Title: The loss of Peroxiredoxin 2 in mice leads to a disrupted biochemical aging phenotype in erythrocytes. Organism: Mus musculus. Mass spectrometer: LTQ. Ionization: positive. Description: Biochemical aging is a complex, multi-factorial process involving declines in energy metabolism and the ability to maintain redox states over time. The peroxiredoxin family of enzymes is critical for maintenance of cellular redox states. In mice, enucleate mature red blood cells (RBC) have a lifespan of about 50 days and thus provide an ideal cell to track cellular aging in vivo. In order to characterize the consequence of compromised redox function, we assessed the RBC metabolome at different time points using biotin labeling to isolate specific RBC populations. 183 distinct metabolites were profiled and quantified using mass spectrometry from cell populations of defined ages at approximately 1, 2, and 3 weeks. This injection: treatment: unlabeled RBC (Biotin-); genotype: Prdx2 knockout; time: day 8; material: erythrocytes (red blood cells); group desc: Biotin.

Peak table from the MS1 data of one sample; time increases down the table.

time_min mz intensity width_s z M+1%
2.67 411.4 3.1e4 6 - -
2.68 344.2 5.3e4 1 1 27
2.68 404.2 2.3e4 2 1 40
2.68 403.2 2.1e4 2 - -
2.69 357.4 4.1e4 2 - -
2.69 194.0 2.4e4 5 - -
2.69 410.3 1.9e4 4 - -
2.69 363.2 2.6e4 2 - -
2.69 278.3 2.1e4 5 - -
2.69 258.1 1.6e4 2 - -
2.69 341.2 1.4e4 2 - -
2.70 199.0 6.3e4 6 - -
2.70 121.1 4.1e4 5 - -
2.70 165.0 2.9e4 6 - -
2.70 211.1 1.5e4 5 - -
2.71 209.9 3.5e4 6 - -
2.71 372.1 2.9e4 2 - -
2.71 417.3 2.1e4 7 - -
2.71 189.0 1.4e4 6 - -
2.71 134.1 1.9e4 5 - -
2.71 237.1 1.1e4 2 - -
2.72 209.1 4.9e4 4 - -
2.72 221.1 1.3e4 11 - -
2.73 654.0 2.5e4 3 1 39
2.73 330.9 2.3e4 2 - -
2.73 156.1 2.3e4 3 - -
2.73 384.0 2.0e4 4 - -
2.73 308.0 1.6e4 6 - -
2.73 233.2 1.5e4 9 - -
2.73 387.9 1.3e4 1 - -
2.73 260.9 4.1e4 2 - -
2.73 350.2 2.9e4 4 - -
2.73 154.0 2.4e4 2 - -
2.73 415.1 2.3e4 2 - -
2.73 389.8 2.1e4 3 - -
2.73 502.0 1.6e4 2 - -
2.73 344.8 1.2e4 5 - -
2.74 367.9 6.9e4 2 1 26
2.74 397.2 4.6e4 3 - -
2.74 366.9 4.4e4 2 - -
2.74 619.5 4.1e4 3 - -
2.74 589.7 3.6e4 2 - -
2.74 382.8 3.0e4 2 - -
2.74 262.0 2.8e4 2 1 30
2.74 369.9 2.7e4 4 - -
2.74 314.0 2.7e4 3 - -
2.74 354.1 2.4e4 3 - -
2.74 373.0 2.3e4 2 - -
2.74 495.4 2.2e4 2 - -
2.74 638.0 1.9e4 2 - -
2.74 508.6 1.8e4 2 - -
2.74 853.7 1.8e4 2 - -
2.74 371.2 1.8e4 4 - -
2.74 533.1 1.7e4 3 - -
2.74 852.6 1.6e4 2 - -
2.74 544.0 1.4e4 4 - -
2.74 697.4 1.3e4 2 - -
2.74 361.9 1.1e4 2 - -
2.75 222.0 5.1e4 2 - -
2.75 477.6 3.7e4 2 1 13
2.75 305.9 3.2e4 2 - -
2.75 231.0 2.9e4 4 - -
2.75 232.1 2.7e4 4 - -
2.75 385.7 1.9e4 4 - -
2.75 379.7 1.5e4 2 - -
2.75 343.6 1.4e4 6 - -
2.75 413.8 1.1e4 2 - -
2.75 482.7 1.1e4 3 - -
2.75 522.7 1.1e4 2 - -
2.75 259.7 7.1e4 3 - -
2.75 351.0 2.1e4 2 - -
2.75 498.0 1.4e4 2 - -
2.75 653.1 1.4e4 2 - -
2.75 332.1 1.2e4 6 - -
2.75 333.0 1.2e4 5 - -
2.76 415.8 1.4e4 4 - -
2.76 341.5 1.2e4 5 - -
2.77 224.0 2.8e4 19 - -
2.77 309.7 1.8e4 2 - -
2.77 309.1 1.3e4 2 - -
2.78 323.3 1.6e4 10 - -
2.78 328.1 1.3e4 2 - -
2.79 430.2 6.0e4 2 1 24
2.79 188.0 4.2e4 5 - -
2.79 192.0 2.1e4 24 - -
2.79 304.1 1.5e4 3 - -
2.80 458.9 2.3e4 2 - -
2.80 272.1 1.2e4 12 - -
2.81 252.0 6.4e4 2 1 21
2.81 257.1 4.6e4 2 - -
2.81 235.0 1.7e4 11 - -
2.82 121.1 4.4e4 11 - -
2.82 270.1 2.1e4 2 - -
2.82 560.2 1.2e4 2 1 49
2.82 340.2 5.0e4 2 1 36
2.82 339.2 2.4e4 2 - -
2.83 500.1 1.7e4 3 1 45
2.84 418.4 1.1e4 8 - -
2.85 458.9 2.4e4 2 - -
2.86 407.1 2.1e4 4 - -
2.87 410.3 2.0e4 9 - -
2.87 416.1 1.8e4 2 - -
2.87 226.1 1.2e4 6 - -
2.89 211.0 5.2e4 2 - -
2.89 194.1 4.9e4 4 - -
2.89 212.0 3.0e4 11 - -
2.89 177.0 2.2e4 11 - -
2.89 216.1 2.1e4 11 - -
2.89 233.2 1.9e4 8 - -
2.89 312.1 1.4e4 2 - -
2.89 332.1 1.2e4 6 - -
2.90 190.1 2.8e4 11 - -
2.90 162.0 2.6e4 9 - -
2.90 101.2 1.5e4 10 - -
2.90 125.1 1.4e4 11 - -
2.90 380.8 1.1e4 3 - -
2.90 656.4 6.5e4 3 1 27
2.90 657.1 4.2e4 5 1 13
2.90 118.2 1.8e4 11 - -
2.90 409.2 1.6e4 11 - -
2.91 259.1 1.1e4 8 - -
2.93 364.8 4.3e4 2 - -
2.93 347.1 1.9e4 2 - -
2.93 415.3 1.7e4 2 - -
2.93 227.1 1.5e4 10 - -
2.93 260.0 1.3e4 9 - -
2.93 348.0 1.3e4 2 1 37
2.93 336.6 1.3e4 9 - -
2.93 288.0 1.1e4 9 - -
2.93 176.1 2.9e4 11 - -
2.94 409.9 1.6e4 10 - -
2.94 264.1 1.3e4 5 - -
2.94 126.2 1.1e4 14 - -
2.95 160.0 3.9e4 2 - -
2.95 637.8 2.1e4 2 - -
2.95 423.7 1.9e4 2 - -
2.95 413.7 1.8e4 2 - -
2.95 388.8 1.8e4 2 - -
2.95 372.1 1.6e4 2 1 34
2.95 528.9 1.5e4 3 - -
2.95 523.5 1.4e4 2 - -
2.95 376.8 1.3e4 3 - -
2.95 569.9 1.1e4 2 - -
2.95 527.9 1.1e4 3 - -
2.95 268.1 4.0e4 2 - -
2.95 305.8 3.4e4 2 - -
2.95 640.7 2.3e4 2 - -
2.95 374.8 2.0e4 2 - -
2.95 266.0 1.9e4 3 - -
2.95 351.9 1.6e4 2 - -
2.95 356.0 1.2e4 3 - -
2.96 639.8 3.3e4 3 - -
2.96 637.1 2.7e4 2 - -
2.96 425.9 1.6e4 8 - -
2.96 277.0 1.3e4 3 - -
2.96 587.8 1.3e4 2 - -
2.97 411.2 3.6e4 29 - -
2.97 158.2 2.1e4 25 - -
2.98 216.1 4.3e4 3 - -
2.98 215.0 3.5e4 4 - -
2.99 432.2 5.8e4 2 1 34
2.99 213.0 3.5e4 3 - -
2.99 219.1 3.4e4 5 - -
2.99 143.1 3.0e4 24 - -
2.99 232.1 2.6e4 7 - -
2.99 417.3 2.5e4 12 - -
2.99 258.1 1.4e4 5 - -
2.99 142.1 6.3e4 2 - -
3.01 121.1 4.2e4 11 - -
3.01 278.3 2.5e4 3 - -
3.02 280.1 2.4e4 3 - -
3.02 460.2 1.6e4 2 - -
3.02 230.1 1.2e4 14 - -
3.02 359.3 1.8e4 3 - -
3.02 360.2 1.4e4 3 - -
3.03 251.1 2.0e4 12 - -
3.04 378.9 1.4e4 4 - -
3.06 122.2 1.5e4 12 - -
3.06 113.2 1.3e4 9 - -
3.07 101.2 1.5e4 11 - -
3.08 412.3 1.1e4 5 1 40
3.09 346.1 1.9e4 3 - -
3.09 347.2 1.3e4 6 - -
3.10 238.1 1.2e4 7 - -
3.11 207.0 3.0e4 4 - -
3.11 416.2 2.1e4 3 - -
3.11 321.0 1.4e4 3 - -
3.11 259.4 1.1e4 3 - -
3.12 476.2 6.2e4 2 1 26
3.12 129.1 4.2e4 12 - -
3.12 208.1 2.4e4 13 - -
3.13 178.1 2.7e4 24 - -
3.13 233.2 2.6e4 11 - -
3.13 231.0 1.6e4 11 - -
3.14 209.9 5.4e4 13 - -
3.14 227.0 3.0e4 3 - -
3.15 228.1 1.6e4 8 - -
3.16 632.9 1.4e4 3 1 54
3.16 461.9 1.2e4 3 - -
3.17 448.0 6.3e4 3 - -
